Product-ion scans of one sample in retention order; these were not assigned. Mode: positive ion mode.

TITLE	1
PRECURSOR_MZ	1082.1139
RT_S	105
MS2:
x=144.080, y=53
x=145.081, y=29
x=145.106, y=13
x=157.050, y=12
x=161.107, y=100
x=162.111, y=13
x=359.920, y=11
x=812.796, y=14
x=922.008, y=16
x=969.833, y=12

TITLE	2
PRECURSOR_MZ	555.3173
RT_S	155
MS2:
x=131.083, y=27
x=185.093, y=31
x=185.166, y=33
x=213.087, y=31
x=213.162, y=30
x=214.098, y=20
x=228.136, y=100
x=229.137, y=20
x=283.178, y=15
x=343.165, y=16

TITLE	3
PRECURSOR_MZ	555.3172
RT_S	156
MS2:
x=131.081, y=37
x=185.092, y=14
x=185.164, y=13
x=213.088, y=32
x=213.160, y=10
x=228.134, y=100
x=229.136, y=14
x=308.129, y=12
x=326.128, y=13
x=343.160, y=31

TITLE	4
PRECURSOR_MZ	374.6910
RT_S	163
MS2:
x=127.054, y=28
x=129.103, y=30
x=142.122, y=34
x=187.143, y=100
x=222.127, y=31
x=229.117, y=31
x=231.099, y=47
x=258.149, y=24
x=259.092, y=66
x=276.154, y=33

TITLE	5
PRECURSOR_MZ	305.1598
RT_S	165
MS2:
x=112.049, y=11
x=129.115, y=13
x=136.076, y=13
x=137.079, y=12
x=148.913, y=15
x=160.070, y=13
x=182.957, y=13
x=252.943, y=12
x=269.978, y=14
x=305.159, y=100

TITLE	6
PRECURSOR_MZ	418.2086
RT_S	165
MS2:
x=112.051, y=25
x=117.065, y=18
x=129.103, y=29
x=136.060, y=54
x=143.120, y=18
x=152.055, y=24
x=187.145, y=100
x=234.145, y=19
x=363.186, y=19
x=371.382, y=17

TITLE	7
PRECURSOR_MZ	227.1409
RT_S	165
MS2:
x=101.964, y=22
x=114.054, y=36
x=134.946, y=16
x=136.113, y=25
x=151.048, y=15
x=153.066, y=14
x=154.143, y=14
x=170.069, y=100
x=171.078, y=24
x=201.855, y=13

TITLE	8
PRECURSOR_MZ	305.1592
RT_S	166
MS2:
x=129.106, y=10
x=142.051, y=10
x=154.945, y=10
x=169.131, y=9
x=185.166, y=9
x=222.127, y=11
x=257.167, y=12
x=258.106, y=10
x=259.124, y=10
x=305.156, y=100

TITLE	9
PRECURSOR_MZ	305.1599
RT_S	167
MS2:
x=120.082, y=7
x=124.096, y=13
x=141.868, y=9
x=153.137, y=7
x=153.983, y=7
x=233.122, y=9
x=254.931, y=8
x=269.016, y=7
x=303.169, y=11
x=305.158, y=100

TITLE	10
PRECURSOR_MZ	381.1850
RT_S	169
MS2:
x=136.077, y=59
x=146.062, y=35
x=206.085, y=35
x=213.084, y=36
x=233.089, y=26
x=251.103, y=100
x=252.106, y=35
x=254.163, y=31
x=351.175, y=31
x=368.226, y=25

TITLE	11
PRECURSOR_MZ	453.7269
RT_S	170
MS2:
x=129.103, y=18
x=136.060, y=15
x=142.127, y=11
x=187.144, y=100
x=215.143, y=16
x=259.095, y=17
x=305.185, y=42
x=345.177, y=13
x=370.133, y=11
x=452.226, y=20

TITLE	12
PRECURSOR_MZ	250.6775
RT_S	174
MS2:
x=120.077, y=12
x=128.109, y=21
x=158.055, y=13
x=170.960, y=15
x=175.086, y=18
x=179.114, y=13
x=185.922, y=13
x=199.144, y=100
x=227.140, y=22
x=245.153, y=14

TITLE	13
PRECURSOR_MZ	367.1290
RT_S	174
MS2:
x=129.065, y=25
x=145.016, y=40
x=171.033, y=29
x=189.043, y=34
x=207.055, y=67
x=233.069, y=100
x=251.079, y=35
x=277.100, y=68
x=321.120, y=41
x=347.167, y=31

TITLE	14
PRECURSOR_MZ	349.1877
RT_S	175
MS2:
x=111.065, y=15
x=139.054, y=15
x=144.062, y=18
x=159.100, y=15
x=162.035, y=15
x=163.146, y=18
x=168.097, y=17
x=290.078, y=16
x=304.103, y=16
x=349.184, y=100

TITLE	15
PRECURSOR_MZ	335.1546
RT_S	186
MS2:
x=131.081, y=100
x=157.102, y=33
x=181.072, y=35
x=228.132, y=57
x=229.135, y=43
x=297.152, y=33
x=309.149, y=95
x=320.090, y=36
x=324.152, y=38
x=331.215, y=38

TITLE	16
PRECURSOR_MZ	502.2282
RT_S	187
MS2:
x=129.103, y=22
x=131.079, y=22
x=136.079, y=14
x=228.133, y=17
x=229.152, y=19
x=354.190, y=16
x=388.670, y=22
x=486.691, y=15
x=487.226, y=15
x=502.226, y=100

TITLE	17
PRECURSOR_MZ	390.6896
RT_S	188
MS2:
x=132.080, y=86
x=144.087, y=86
x=149.031, y=80
x=192.939, y=85
x=198.107, y=77
x=212.069, y=99
x=226.117, y=100
x=246.156, y=86
x=301.164, y=75
x=366.791, y=87

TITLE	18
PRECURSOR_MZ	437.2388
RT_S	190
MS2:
x=120.081, y=13
x=129.056, y=18
x=158.094, y=16
x=187.150, y=13
x=226.164, y=13
x=253.111, y=13
x=256.115, y=14
x=290.099, y=15
x=311.309, y=14
x=437.237, y=100

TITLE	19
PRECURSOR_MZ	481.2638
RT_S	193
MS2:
x=131.080, y=13
x=185.092, y=12
x=264.184, y=8
x=303.153, y=8
x=340.182, y=8
x=363.159, y=8
x=373.702, y=8
x=395.395, y=8
x=437.239, y=8
x=481.262, y=100

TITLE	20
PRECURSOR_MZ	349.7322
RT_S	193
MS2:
x=107.966, y=78
x=115.088, y=69
x=141.113, y=70
x=183.152, y=100
x=199.175, y=75
x=223.080, y=68
x=253.909, y=68
x=282.167, y=70
x=293.204, y=77
x=320.092, y=68

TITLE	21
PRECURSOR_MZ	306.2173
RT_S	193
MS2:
x=98.059, y=63
x=146.996, y=54
x=175.114, y=48
x=191.078, y=53
x=211.144, y=77
x=239.054, y=50
x=271.182, y=100
x=272.178, y=51
x=280.945, y=52
x=298.129, y=51

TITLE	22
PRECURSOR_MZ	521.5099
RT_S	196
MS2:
x=181.101, y=57
x=406.710, y=84
x=438.101, y=53
x=439.485, y=59
x=442.477, y=53
x=451.489, y=92
x=466.746, y=62
x=493.214, y=58
x=507.486, y=100
x=513.570, y=54

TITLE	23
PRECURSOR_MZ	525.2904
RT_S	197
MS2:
x=102.054, y=26
x=197.088, y=21
x=292.684, y=21
x=343.204, y=20
x=351.158, y=21
x=364.135, y=23
x=364.424, y=20
x=507.849, y=22
x=513.141, y=21
x=525.285, y=100

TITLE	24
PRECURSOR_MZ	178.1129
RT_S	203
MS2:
x=101.948, y=5
x=118.073, y=6
x=130.034, y=6
x=134.946, y=5
x=140.958, y=5
x=157.089, y=8
x=170.097, y=100
x=170.883, y=6
x=171.097, y=9
x=178.114, y=6

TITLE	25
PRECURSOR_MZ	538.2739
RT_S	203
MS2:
x=168.085, y=28
x=201.106, y=34
x=213.126, y=52
x=308.144, y=30
x=310.180, y=74
x=326.157, y=100
x=386.143, y=29
x=407.230, y=36
x=420.193, y=24
x=447.098, y=28

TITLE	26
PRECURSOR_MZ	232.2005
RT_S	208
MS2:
x=150.132, y=10
x=208.183, y=9
x=208.208, y=14
x=209.195, y=27
x=214.188, y=10
x=217.195, y=24
x=222.181, y=17
x=223.193, y=51
x=224.198, y=17
x=232.199, y=100

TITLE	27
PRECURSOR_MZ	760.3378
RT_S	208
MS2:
x=259.124, y=21
x=274.174, y=22
x=302.131, y=23
x=342.097, y=20
x=388.096, y=100
x=441.159, y=23
x=459.172, y=35
x=487.163, y=67
x=558.205, y=72
x=559.213, y=33

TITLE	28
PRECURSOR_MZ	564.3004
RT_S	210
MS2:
x=241.125, y=17
x=302.149, y=100
x=303.151, y=46
x=304.156, y=17
x=363.698, y=22
x=403.202, y=17
x=424.364, y=14
x=431.217, y=16
x=555.292, y=23
x=555.777, y=28

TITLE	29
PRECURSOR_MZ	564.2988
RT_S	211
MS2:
x=216.077, y=23
x=302.152, y=100
x=363.204, y=25
x=404.709, y=22
x=409.753, y=23
x=412.970, y=22
x=416.212, y=20
x=478.301, y=21
x=555.286, y=20
x=555.797, y=24

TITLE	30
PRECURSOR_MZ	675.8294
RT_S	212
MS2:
x=166.086, y=56
x=203.105, y=28
x=267.135, y=100
x=368.183, y=44
x=467.255, y=31
x=492.747, y=30
x=533.758, y=52
x=542.752, y=57
x=584.278, y=53
x=584.756, y=38

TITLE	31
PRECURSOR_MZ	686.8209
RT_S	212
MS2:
x=203.110, y=58
x=215.106, y=52
x=267.150, y=53
x=324.232, y=46
x=437.239, y=67
x=448.227, y=47
x=476.236, y=49
x=573.276, y=100
x=575.037, y=47
x=678.301, y=48

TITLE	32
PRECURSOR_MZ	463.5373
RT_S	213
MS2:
x=120.080, y=81
x=129.103, y=100
x=209.092, y=69
x=267.129, y=68
x=344.097, y=66
x=382.171, y=60
x=384.205, y=68
x=411.189, y=59
x=445.177, y=59
x=453.166, y=62

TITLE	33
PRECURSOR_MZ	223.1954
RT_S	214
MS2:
x=101.952, y=100
x=101.968, y=21
x=120.125, y=26
x=180.957, y=21
x=194.188, y=23
x=202.182, y=25
x=210.188, y=28
x=214.197, y=23
x=215.198, y=62
x=223.192, y=47

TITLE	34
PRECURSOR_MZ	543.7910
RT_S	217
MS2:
x=173.091, y=100
x=350.144, y=36
x=359.192, y=30
x=443.508, y=24
x=480.982, y=25
x=490.491, y=24
x=495.046, y=23
x=498.497, y=25
x=498.981, y=23
x=507.497, y=28

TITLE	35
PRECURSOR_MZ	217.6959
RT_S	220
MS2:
x=96.081, y=100
x=129.040, y=64
x=134.925, y=53
x=147.001, y=52
x=153.021, y=61
x=194.019, y=52
x=194.194, y=50
x=208.179, y=57
x=210.187, y=92
x=216.194, y=56

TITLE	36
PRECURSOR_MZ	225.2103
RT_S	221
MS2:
x=101.950, y=9
x=119.126, y=4
x=202.188, y=6
x=208.207, y=10
x=210.186, y=5
x=211.191, y=7
x=212.201, y=4
x=216.203, y=40
x=222.228, y=5
x=225.209, y=100

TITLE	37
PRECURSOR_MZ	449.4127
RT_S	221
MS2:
x=120.084, y=14
x=144.069, y=15
x=218.097, y=12
x=224.204, y=17
x=227.940, y=13
x=301.147, y=13
x=431.172, y=14
x=431.392, y=16
x=442.134, y=13
x=449.410, y=100

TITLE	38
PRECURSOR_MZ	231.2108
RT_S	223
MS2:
x=194.189, y=7
x=196.188, y=10
x=201.200, y=8
x=206.190, y=5
x=208.205, y=16
x=210.203, y=100
x=211.206, y=5
x=215.196, y=7
x=222.186, y=9
x=224.201, y=29

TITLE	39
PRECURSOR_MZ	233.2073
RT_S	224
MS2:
x=180.160, y=5
x=194.945, y=5
x=196.189, y=8
x=210.204, y=100
x=212.943, y=7
x=215.192, y=6
x=222.201, y=7
x=223.198, y=11
x=224.203, y=24
x=231.210, y=11

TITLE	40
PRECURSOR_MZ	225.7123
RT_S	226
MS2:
x=97.969, y=20
x=101.951, y=57
x=109.096, y=16
x=110.096, y=21
x=116.970, y=20
x=146.131, y=18
x=207.203, y=17
x=216.204, y=44
x=223.189, y=17
x=224.201, y=100

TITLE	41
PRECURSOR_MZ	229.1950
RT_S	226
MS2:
x=161.150, y=35
x=166.145, y=32
x=167.148, y=38
x=208.205, y=59
x=210.185, y=32
x=218.190, y=59
x=222.203, y=61
x=223.205, y=70
x=224.204, y=45
x=229.196, y=100

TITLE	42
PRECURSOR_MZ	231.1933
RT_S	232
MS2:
x=96.080, y=49
x=121.100, y=30
x=160.141, y=46
x=167.149, y=54
x=208.187, y=79
x=220.207, y=41
x=222.185, y=100
x=223.192, y=76
x=223.209, y=52
x=224.203, y=43

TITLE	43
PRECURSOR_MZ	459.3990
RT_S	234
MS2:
x=207.975, y=67
x=241.092, y=76
x=242.966, y=91
x=250.969, y=65
x=259.133, y=84
x=261.152, y=75
x=282.981, y=100
x=290.146, y=65
x=436.087, y=77
x=441.381, y=71

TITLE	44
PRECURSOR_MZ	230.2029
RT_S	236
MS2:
x=160.143, y=6
x=167.150, y=11
x=195.184, y=9
x=208.203, y=12
x=209.196, y=39
x=210.187, y=12
x=223.193, y=31
x=224.200, y=12
x=225.202, y=8
x=230.201, y=100

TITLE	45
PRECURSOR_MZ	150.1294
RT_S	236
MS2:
x=94.063, y=9
x=107.072, y=9
x=108.080, y=12
x=120.082, y=28
x=132.076, y=10
x=134.096, y=93
x=134.939, y=10
x=135.104, y=100
x=136.107, y=18
x=150.128, y=15

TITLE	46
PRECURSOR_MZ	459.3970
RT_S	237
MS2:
x=127.038, y=16
x=129.072, y=16
x=161.023, y=16
x=167.080, y=18
x=176.099, y=17
x=222.189, y=27
x=383.196, y=16
x=441.382, y=18
x=445.389, y=17
x=459.392, y=100

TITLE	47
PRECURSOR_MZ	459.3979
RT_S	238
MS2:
x=163.032, y=14
x=210.179, y=11
x=222.180, y=11
x=223.187, y=11
x=224.204, y=13
x=250.218, y=20
x=262.134, y=12
x=277.096, y=11
x=443.415, y=13
x=459.396, y=100

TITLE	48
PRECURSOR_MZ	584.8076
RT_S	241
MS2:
x=159.091, y=22
x=258.153, y=19
x=297.165, y=14
x=302.153, y=100
x=356.249, y=20
x=419.732, y=25
x=433.738, y=18
x=483.252, y=21
x=507.302, y=15
x=581.820, y=15

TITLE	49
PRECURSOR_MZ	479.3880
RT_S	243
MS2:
x=120.082, y=3
x=183.148, y=4
x=208.204, y=3
x=443.362, y=23
x=444.371, y=11
x=445.368, y=5
x=461.375, y=37
x=462.378, y=16
x=463.380, y=3
x=479.385, y=100

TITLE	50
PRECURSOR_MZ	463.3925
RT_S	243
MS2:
x=225.157, y=5
x=238.212, y=7
x=240.070, y=5
x=265.048, y=6
x=338.022, y=5
x=443.393, y=5
x=445.380, y=18
x=446.377, y=14
x=461.412, y=38
x=463.389, y=100

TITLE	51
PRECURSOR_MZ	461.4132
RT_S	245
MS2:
x=210.185, y=4
x=224.212, y=5
x=236.200, y=10
x=250.216, y=5
x=332.045, y=5
x=443.400, y=10
x=444.405, y=5
x=445.376, y=6
x=459.396, y=7
x=461.412, y=100

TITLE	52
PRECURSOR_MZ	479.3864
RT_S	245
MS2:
x=91.053, y=19
x=120.088, y=23
x=127.034, y=15
x=211.141, y=16
x=217.155, y=16
x=355.986, y=17
x=377.131, y=21
x=461.369, y=36
x=477.404, y=45
x=479.384, y=100

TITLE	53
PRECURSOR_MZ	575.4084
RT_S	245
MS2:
x=104.105, y=11
x=184.081, y=14
x=241.241, y=12
x=307.183, y=12
x=444.099, y=11
x=459.397, y=12
x=461.409, y=100
x=462.416, y=16
x=463.423, y=16
x=535.212, y=11

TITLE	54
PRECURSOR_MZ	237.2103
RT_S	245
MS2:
x=194.189, y=18
x=208.188, y=47
x=211.193, y=16
x=212.945, y=18
x=216.206, y=45
x=222.185, y=21
x=224.200, y=19
x=230.197, y=20
x=231.192, y=19
x=237.209, y=100

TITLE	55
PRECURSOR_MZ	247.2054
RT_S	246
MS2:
x=123.119, y=18
x=194.192, y=69
x=208.206, y=69
x=209.211, y=20
x=215.197, y=100
x=216.203, y=28
x=222.185, y=33
x=229.194, y=32
x=235.214, y=21
x=238.196, y=28

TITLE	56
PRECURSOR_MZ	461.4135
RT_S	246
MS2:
x=111.044, y=12
x=137.097, y=11
x=173.078, y=13
x=236.222, y=12
x=237.211, y=14
x=248.939, y=15
x=355.412, y=15
x=445.404, y=14
x=459.392, y=32
x=461.413, y=100

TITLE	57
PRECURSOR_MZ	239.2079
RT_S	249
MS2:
x=166.142, y=16
x=194.187, y=30
x=208.189, y=21
x=210.182, y=24
x=216.202, y=100
x=217.203, y=23
x=222.187, y=19
x=222.221, y=16
x=230.201, y=39
x=237.208, y=28

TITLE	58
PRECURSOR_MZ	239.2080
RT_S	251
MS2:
x=173.148, y=11
x=202.193, y=10
x=207.192, y=6
x=208.207, y=22
x=210.185, y=9
x=216.204, y=100
x=224.202, y=21
x=230.201, y=46
x=231.185, y=7
x=239.206, y=12

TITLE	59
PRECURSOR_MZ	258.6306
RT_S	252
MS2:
x=93.067, y=86
x=98.101, y=83
x=104.079, y=88
x=124.017, y=100
x=127.029, y=92
x=137.058, y=83
x=147.008, y=93
x=162.918, y=76
x=202.066, y=96
x=204.065, y=82

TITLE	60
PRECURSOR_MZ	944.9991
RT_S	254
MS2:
x=489.046, y=83
x=500.868, y=74
x=782.102, y=97
x=798.708, y=67
x=810.903, y=67
x=844.829, y=72
x=854.656, y=91
x=871.806, y=81
x=904.035, y=77
x=945.013, y=100

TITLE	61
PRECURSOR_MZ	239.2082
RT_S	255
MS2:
x=166.119, y=12
x=194.189, y=16
x=208.208, y=17
x=215.196, y=13
x=216.205, y=100
x=222.218, y=15
x=224.198, y=20
x=229.213, y=16
x=230.203, y=56
x=231.205, y=12

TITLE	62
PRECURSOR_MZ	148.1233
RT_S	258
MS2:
x=90.977, y=11
x=106.004, y=27
x=120.080, y=22
x=122.020, y=9
x=124.015, y=45
x=129.994, y=17
x=132.994, y=10
x=134.075, y=10
x=134.094, y=23
x=135.104, y=100

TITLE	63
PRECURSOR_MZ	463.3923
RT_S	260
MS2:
x=55.037, y=4
x=214.958, y=4
x=222.193, y=6
x=238.219, y=5
x=262.920, y=4
x=445.379, y=53
x=445.463, y=4
x=446.379, y=15
x=461.412, y=9
x=463.389, y=100

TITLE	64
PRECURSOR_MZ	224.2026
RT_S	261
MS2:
x=99.968, y=7
x=101.949, y=11
x=119.117, y=7
x=142.935, y=6
x=206.188, y=6
x=208.209, y=9
x=210.189, y=12
x=215.197, y=6
x=220.204, y=9
x=224.200, y=100

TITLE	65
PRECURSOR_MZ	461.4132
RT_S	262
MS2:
x=112.024, y=7
x=224.210, y=6
x=238.217, y=7
x=252.238, y=8
x=321.208, y=6
x=393.206, y=7
x=445.384, y=11
x=446.393, y=7
x=459.397, y=9
x=461.409, y=100

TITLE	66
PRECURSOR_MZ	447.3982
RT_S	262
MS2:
x=149.025, y=22
x=164.122, y=18
x=224.206, y=20
x=259.063, y=21
x=261.104, y=26
x=300.916, y=20
x=326.930, y=19
x=445.207, y=22
x=445.371, y=22
x=447.396, y=100

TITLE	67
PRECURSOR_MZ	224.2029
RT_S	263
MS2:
x=101.950, y=16
x=119.119, y=10
x=133.107, y=11
x=148.123, y=9
x=154.079, y=10
x=160.983, y=9
x=211.187, y=15
x=215.193, y=31
x=216.205, y=9
x=224.201, y=100

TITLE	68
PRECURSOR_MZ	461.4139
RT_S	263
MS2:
x=109.083, y=14
x=159.115, y=14
x=173.102, y=14
x=227.234, y=15
x=236.200, y=16
x=323.402, y=14
x=342.121, y=15
x=349.114, y=16
x=415.149, y=14
x=461.408, y=100

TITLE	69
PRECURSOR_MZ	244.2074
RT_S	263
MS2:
x=111.044, y=23
x=112.990, y=19
x=116.955, y=20
x=141.902, y=19
x=145.082, y=17
x=155.059, y=18
x=172.115, y=35
x=173.117, y=17
x=201.943, y=20
x=244.203, y=100

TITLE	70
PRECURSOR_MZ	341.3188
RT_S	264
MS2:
x=95.082, y=9
x=124.112, y=17
x=179.941, y=11
x=182.197, y=13
x=250.255, y=100
x=251.256, y=17
x=255.017, y=10
x=267.275, y=23
x=268.279, y=14
x=324.287, y=11

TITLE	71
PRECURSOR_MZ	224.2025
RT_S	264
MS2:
x=96.085, y=11
x=101.951, y=40
x=119.958, y=12
x=127.034, y=12
x=134.941, y=12
x=202.172, y=11
x=207.054, y=11
x=208.210, y=14
x=210.187, y=12
x=224.201, y=100

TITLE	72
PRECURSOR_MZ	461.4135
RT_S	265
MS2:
x=123.081, y=11
x=222.908, y=11
x=224.212, y=10
x=238.208, y=11
x=262.176, y=10
x=350.938, y=12
x=391.271, y=10
x=444.396, y=10
x=459.392, y=13
x=461.411, y=100

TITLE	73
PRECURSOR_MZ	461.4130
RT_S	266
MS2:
x=222.180, y=3
x=236.205, y=6
x=237.206, y=3
x=238.218, y=4
x=252.200, y=2
x=252.233, y=3
x=357.159, y=2
x=444.420, y=3
x=459.389, y=2
x=461.410, y=100

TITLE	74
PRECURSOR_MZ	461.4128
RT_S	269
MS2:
x=111.042, y=21
x=188.927, y=19
x=214.066, y=16
x=222.186, y=19
x=228.141, y=20
x=272.149, y=17
x=287.009, y=18
x=301.210, y=20
x=311.366, y=19
x=461.408, y=100

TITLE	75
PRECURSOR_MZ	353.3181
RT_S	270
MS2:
x=124.115, y=28
x=201.929, y=22
x=208.201, y=22
x=251.906, y=26
x=272.911, y=22
x=276.266, y=100
x=277.271, y=25
x=292.279, y=40
x=293.296, y=49
x=336.296, y=35

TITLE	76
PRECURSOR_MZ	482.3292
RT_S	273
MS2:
x=136.915, y=16
x=141.052, y=16
x=199.189, y=22
x=234.083, y=17
x=261.104, y=16
x=290.132, y=15
x=324.092, y=20
x=393.272, y=16
x=428.041, y=16
x=482.325, y=100

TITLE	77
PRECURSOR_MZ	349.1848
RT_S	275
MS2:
x=109.100, y=18
x=194.968, y=14
x=210.967, y=15
x=221.105, y=20
x=229.885, y=14
x=276.871, y=17
x=284.130, y=14
x=285.184, y=14
x=323.924, y=15
x=349.180, y=100

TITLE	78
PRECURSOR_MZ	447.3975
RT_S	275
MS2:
x=117.048, y=3
x=212.200, y=6
x=222.184, y=8
x=224.202, y=6
x=235.220, y=4
x=239.219, y=3
x=266.122, y=4
x=319.058, y=3
x=401.194, y=4
x=447.395, y=100

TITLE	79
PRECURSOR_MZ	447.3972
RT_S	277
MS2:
x=191.144, y=10
x=210.185, y=14
x=234.114, y=11
x=253.146, y=10
x=256.902, y=12
x=261.095, y=10
x=264.900, y=11
x=331.012, y=10
x=368.046, y=10
x=447.393, y=100

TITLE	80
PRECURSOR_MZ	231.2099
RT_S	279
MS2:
x=109.100, y=16
x=126.129, y=17
x=133.137, y=16
x=138.129, y=19
x=208.216, y=17
x=209.196, y=36
x=222.209, y=17
x=223.211, y=16
x=224.198, y=24
x=231.211, y=100

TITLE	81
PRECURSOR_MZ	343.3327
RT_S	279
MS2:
x=121.104, y=22
x=143.087, y=18
x=164.071, y=17
x=184.203, y=17
x=184.992, y=17
x=185.106, y=18
x=195.129, y=19
x=226.941, y=17
x=252.267, y=100
x=327.304, y=17

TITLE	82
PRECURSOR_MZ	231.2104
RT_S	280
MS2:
x=126.127, y=20
x=133.103, y=19
x=133.935, y=21
x=149.096, y=18
x=160.138, y=21
x=161.024, y=20
x=208.211, y=32
x=209.188, y=23
x=222.210, y=21
x=231.210, y=100

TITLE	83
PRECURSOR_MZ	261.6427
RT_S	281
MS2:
x=141.052, y=84
x=168.973, y=79
x=171.028, y=78
x=188.107, y=76
x=190.034, y=79
x=213.103, y=92
x=231.148, y=86
x=244.133, y=95
x=253.140, y=100
x=255.128, y=87

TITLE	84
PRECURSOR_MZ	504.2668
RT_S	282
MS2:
x=173.038, y=6
x=197.142, y=6
x=241.100, y=5
x=242.104, y=5
x=243.108, y=6
x=476.393, y=5
x=486.250, y=10
x=488.246, y=6
x=502.348, y=6
x=504.265, y=100

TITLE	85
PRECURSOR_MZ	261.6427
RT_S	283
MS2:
x=143.890, y=94
x=144.089, y=89
x=187.088, y=96
x=191.050, y=83
x=201.954, y=84
x=202.064, y=93
x=204.047, y=84
x=224.247, y=92
x=231.145, y=100
x=259.217, y=94

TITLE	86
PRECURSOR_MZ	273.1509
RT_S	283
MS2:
x=107.085, y=92
x=149.134, y=49
x=170.020, y=49
x=199.150, y=50
x=207.966, y=52
x=220.948, y=49
x=222.138, y=60
x=244.136, y=68
x=253.138, y=95
x=271.189, y=100

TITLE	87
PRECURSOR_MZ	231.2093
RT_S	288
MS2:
x=58.033, y=22
x=95.075, y=28
x=98.098, y=23
x=108.067, y=24
x=147.138, y=23
x=153.147, y=21
x=168.138, y=25
x=191.031, y=27
x=209.197, y=30
x=231.208, y=100

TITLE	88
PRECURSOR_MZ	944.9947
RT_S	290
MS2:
x=157.078, y=92
x=173.137, y=90
x=175.956, y=87
x=290.163, y=84
x=372.222, y=98
x=534.745, y=98
x=582.299, y=100
x=745.353, y=94
x=831.707, y=84
x=880.782, y=90

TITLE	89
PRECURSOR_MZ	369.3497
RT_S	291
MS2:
x=111.117, y=18
x=141.019, y=18
x=161.089, y=19
x=164.895, y=19
x=202.065, y=18
x=210.224, y=22
x=217.066, y=22
x=278.285, y=100
x=279.289, y=24
x=352.312, y=24

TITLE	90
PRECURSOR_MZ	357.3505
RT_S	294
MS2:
x=110.067, y=16
x=173.083, y=15
x=182.153, y=19
x=198.227, y=16
x=210.947, y=19
x=266.286, y=100
x=267.154, y=16
x=267.279, y=43
x=298.838, y=18
x=332.172, y=17

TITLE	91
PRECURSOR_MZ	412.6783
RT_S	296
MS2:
x=127.033, y=100
x=129.031, y=16
x=185.041, y=23
x=312.058, y=16
x=352.164, y=27
x=353.166, y=16
x=365.144, y=17
x=365.656, y=16
x=373.666, y=41
x=382.222, y=18

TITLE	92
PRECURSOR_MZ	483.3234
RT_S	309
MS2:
x=147.122, y=5
x=162.130, y=15
x=184.119, y=6
x=232.140, y=9
x=408.281, y=9
x=439.347, y=5
x=440.331, y=7
x=457.378, y=6
x=465.307, y=9
x=483.321, y=100

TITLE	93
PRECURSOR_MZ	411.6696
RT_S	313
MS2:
x=127.034, y=40
x=139.032, y=22
x=173.022, y=22
x=351.666, y=21
x=358.661, y=20
x=359.157, y=30
x=381.653, y=100
x=382.159, y=72
x=383.149, y=35
x=411.671, y=36

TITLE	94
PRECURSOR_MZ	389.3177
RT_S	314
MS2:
x=178.161, y=22
x=179.162, y=14
x=219.192, y=13
x=276.195, y=27
x=328.261, y=36
x=346.275, y=100
x=347.277, y=33
x=372.289, y=13
x=387.303, y=33
x=389.323, y=13

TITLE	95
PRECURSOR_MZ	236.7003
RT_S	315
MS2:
x=188.966, y=8
x=194.187, y=8
x=208.208, y=13
x=209.198, y=30
x=210.183, y=14
x=212.940, y=8
x=220.212, y=14
x=222.187, y=28
x=223.194, y=100
x=224.199, y=12

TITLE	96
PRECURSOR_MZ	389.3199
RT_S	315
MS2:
x=164.142, y=19
x=178.158, y=38
x=334.203, y=16
x=346.175, y=21
x=346.275, y=100
x=347.278, y=47
x=348.122, y=18
x=348.282, y=21
x=363.171, y=20
x=387.292, y=21

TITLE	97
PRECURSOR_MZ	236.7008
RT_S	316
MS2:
x=99.988, y=22
x=134.936, y=20
x=145.017, y=24
x=165.053, y=20
x=174.897, y=19
x=209.196, y=35
x=210.184, y=21
x=214.185, y=41
x=220.204, y=34
x=223.194, y=100

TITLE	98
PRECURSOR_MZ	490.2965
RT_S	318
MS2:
x=131.046, y=17
x=134.098, y=14
x=173.088, y=16
x=184.072, y=100
x=220.936, y=14
x=253.142, y=16
x=267.117, y=16
x=283.229, y=18
x=344.267, y=18
x=413.092, y=16

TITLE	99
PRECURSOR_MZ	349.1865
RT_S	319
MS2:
x=91.053, y=17
x=116.054, y=23
x=140.960, y=19
x=151.073, y=20
x=173.958, y=19
x=176.948, y=23
x=247.134, y=18
x=254.917, y=19
x=275.168, y=18
x=349.182, y=100

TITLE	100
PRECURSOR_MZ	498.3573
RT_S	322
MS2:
x=104.107, y=100
x=121.100, y=17
x=164.997, y=18
x=184.075, y=23
x=214.920, y=19
x=244.958, y=21
x=322.879, y=17
x=361.126, y=19
x=367.946, y=20
x=437.212, y=42

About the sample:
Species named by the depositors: Scleractinia
MS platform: maXis
Preparation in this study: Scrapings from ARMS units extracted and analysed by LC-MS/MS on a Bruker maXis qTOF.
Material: ARMS unit scrapings
Setting: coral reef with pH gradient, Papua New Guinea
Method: maXis qTOF LC-MS
Data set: Papua New Guinea pH gradient ARMS
Keywords: marine, coral, ARMS
